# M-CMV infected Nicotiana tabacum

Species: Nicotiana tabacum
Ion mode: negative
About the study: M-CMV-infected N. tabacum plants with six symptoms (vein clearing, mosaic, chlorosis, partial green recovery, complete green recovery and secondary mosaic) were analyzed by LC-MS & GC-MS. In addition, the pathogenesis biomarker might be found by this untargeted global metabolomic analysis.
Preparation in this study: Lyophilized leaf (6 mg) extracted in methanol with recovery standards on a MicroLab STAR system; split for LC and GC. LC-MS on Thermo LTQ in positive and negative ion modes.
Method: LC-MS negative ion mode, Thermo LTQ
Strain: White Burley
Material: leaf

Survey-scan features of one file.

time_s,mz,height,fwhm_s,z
41,144.1,9.6e3,2,-
41,387.9,8.7e3,4,-
41,284.2,8.1e3,3,-
41,217.1,6.9e3,3,-
42,242.1,3.8e4,4,1
42,143.1,1.1e4,3,-
42,151.2,1.0e4,4,-
42,388.9,6.6e3,3,1
42,148.2,6.5e3,4,-
42,208.0,3.0e4,2,-
42,99.0,2.6e4,6,-
42,278.9,2.2e4,3,-
42,129.0,1.6e4,11,-
42,164.1,1.2e4,2,-
42,226.0,1.1e4,3,-
42,207.3,8.1e3,3,-
42,315.0,6.7e3,3,-
43,87.0,5.0e4,2,-
43,175.1,1.8e4,2,1
43,102.1,1.2e4,8,-
43,88.1,9.3e3,6,-
43,364.1,2.8e4,2,-
43,103.1,1.3e4,3,-
43,121.0,1.1e4,81,-
43,128.1,1.1e4,2,-
43,368.1,9.9e3,4,-
43,134.2,1.5e4,5,-
43,137.0,1.1e4,6,-
43,153.0,8.4e3,3,-
44,160.9,1.7e5,7,-
44,91.0,3.8e4,4,-
44,260.8,3.1e4,6,-
44,355.2,1.3e4,2,1
44,360.5,7.8e3,5,-
44,90.1,6.8e3,6,-
44,119.0,2.5e4,23,-
44,200.9,1.1e4,6,-
44,218.9,9.0e3,9,-
44,256.5,6.3e3,7,-
45,101.1,1.3e4,18,-
45,114.1,1.1e4,3,-
45,260.2,8.9e3,4,-
45,259.0,8.8e3,2,-
45,453.2,2.0e4,3,1
45,437.2,1.3e4,2,1
46,415.2,8.2e4,3,1
46,253.1,5.4e4,2,1
46,275.0,7.7e3,2,-
46,159.1,6.3e3,4,-
47,158.1,2.0e4,2,-
47,284.1,8.0e3,3,-
47,219.9,7.7e3,3,-
48,173.0,1.3e4,3,-
48,188.1,1.2e4,2,-
50,341.2,2.4e5,2,1
50,363.0,2.5e4,2,1
50,422.8,2.2e4,2,1
50,683.1,1.5e4,2,1
50,404.1,1.2e4,2,-
50,721.2,6.8e3,2,1
50,705.3,6.5e3,2,1
52,116.0,1.8e4,3,-
53,174.0,9.0e3,2,-
57,329.0,6.3e3,2,1
60,222.7,1.1e4,22,-
64,151.0,3.6e5,2,1
64,208.9,2.5e4,3,1
64,343.0,1.7e4,2,1
65,148.1,6.8e3,2,-
67,279.1,6.2e3,2,-
70,330.1,1.2e4,2,1
71,218.0,1.2e5,2,1
71,246.8,4.9e4,2,1
71,309.1,1.8e4,2,1
71,203.0,7.5e3,2,1
71,180.0,8.4e3,5,-
72,168.0,3.9e4,2,1
74,187.1,2.6e4,3,1
74,150.0,1.2e4,5,-
75,242.1,1.0e4,3,-
77,244.0,1.4e4,2,1
77,297.0,7.2e3,2,1
78,208.1,9.3e3,2,-
80,500.2,9.7e3,2,-
80,329.0,7.0e3,2,1
82,243.1,3.8e5,2,1
82,486.9,3.1e4,1,1
82,283.1,1.3e4,2,1
82,304.7,1.3e4,1,-
82,111.1,1.1e4,2,-
82,286.6,9.3e3,2,1
83,306.0,1.9e4,2,-
83,377.1,1.5e4,2,1
83,279.1,8.5e3,2,1
83,399.3,8.5e3,2,-
83,133.0,6.3e5,2,1
83,307.1,7.4e3,2,-
84,130.1,3.2e4,2,1
84,190.9,1.2e4,3,1
84,344.0,6.9e3,2,1
86,355.0,7.9e3,2,1
86,218.1,6.8e4,2,1
86,237.0,1.2e4,2,1
87,242.9,5.8e4,2,1
87,346.0,5.2e4,2,1
88,166.0,8.1e3,3,-
93,501.2,7.0e3,2,1
95,385.1,4.4e4,1,1
95,138.0,7.3e3,2,-
95,282.1,2.6e4,2,-
96,88.4,7.7e3,4,-
96,250.9,7.2e3,2,-
96,206.9,6.7e3,2,1
96,134.0,4.0e5,2,1
96,197.0,2.4e4,2,1
96,268.9,6.8e3,2,1
97,293.2,1.2e4,2,1
97,260.9,1.1e4,2,1
98,232.0,1.1e4,2,1
98,282.0,1.7e4,2,-
100,446.2,9.0e3,3,1
100,293.1,1.6e4,2,1
102,430.2,1.7e4,2,1
103,136.0,8.1e3,4,-
104,330.2,1.7e4,1,1
105,201.2,6.9e3,2,1
105,230.8,7.7e3,2,-
106,339.2,1.6e4,1,1
108,307.1,1.9e4,2,1
108,251.1,1.2e4,2,1
109,504.2,6.4e3,2,1
113,355.0,1.2e4,2,1
115,172.1,2.0e5,2,1
115,171.2,1.1e5,2,-
115,170.2,6.4e4,1,-
115,169.2,2.7e4,2,-
117,164.1,6.0e4,2,-
117,337.2,1.1e4,2,1
122,241.1,1.1e4,2,1
123,92.3,9.2e3,14,-
130,208.1,1.4e6,2,1
130,417.1,2.5e5,1,1
130,625.7,7.7e4,1,1
130,439.3,1.2e4,2,1
130,648.4,1.2e4,2,1
130,415.4,7.9e3,3,-
130,201.3,7.1e3,2,1
130,207.1,1.1e5,2,-
130,416.4,5.3e4,2,-
130,254.0,1.5e4,2,-
131,206.2,8.1e3,3,-
132,203.0,2.4e4,2,1
134,247.1,2.1e4,2,1
135,159.0,8.0e3,2,-
136,351.2,1.2e4,2,1
137,307.2,7.0e3,2,1
137,368.0,6.2e4,2,1
137,367.3,1.2e4,2,-
140,215.1,7.9e3,2,1
141,307.2,7.9e3,2,1
141,279.2,6.5e3,2,1
143,526.0,1.0e4,2,1
144,368.0,7.6e4,1,1
144,350.1,1.4e4,2,1
145,299.1,1.6e4,2,-
147,337.2,1.2e4,1,1
150,351.1,4.2e4,2,1
155,126.1,2.9e4,2,1
155,467.2,9.7e3,2,1
158,122.2,7.2e3,60,-
158,342.2,6.8e3,2,1
161,319.0,2.4e4,1,1
164,261.1,5.2e4,2,1
165,319.1,1.7e4,2,1
166,175.0,2.1e4,2,1
168,144.9,2.4e4,30,-
168,472.3,1.1e4,2,1
171,171.1,1.7e4,5,-
171,203.1,7.0e3,4,1
175,686.4,3.0e4,2,1
176,282.0,8.5e3,3,-
176,821.0,7.4e3,2,1
176,198.1,2.0e6,2,1
176,396.8,1.5e5,2,1
176,398.9,9.2e4,2,1
176,259.7,1.4e4,2,-
176,419.1,1.1e4,2,1
176,243.9,9.6e3,2,1
176,620.2,9.4e3,2,1
176,618.2,8.9e3,2,-
176,261.6,6.7e3,1,-
176,421.1,6.7e3,3,1
176,619.3,6.5e3,2,-
177,175.3,7.3e3,2,-
177,269.2,1.4e4,2,1
177,468.0,1.1e4,1,1
178,702.3,1.1e4,2,1
179,681.1,2.1e4,2,1
180,855.3,7.6e3,2,1
181,331.1,6.4e3,2,1
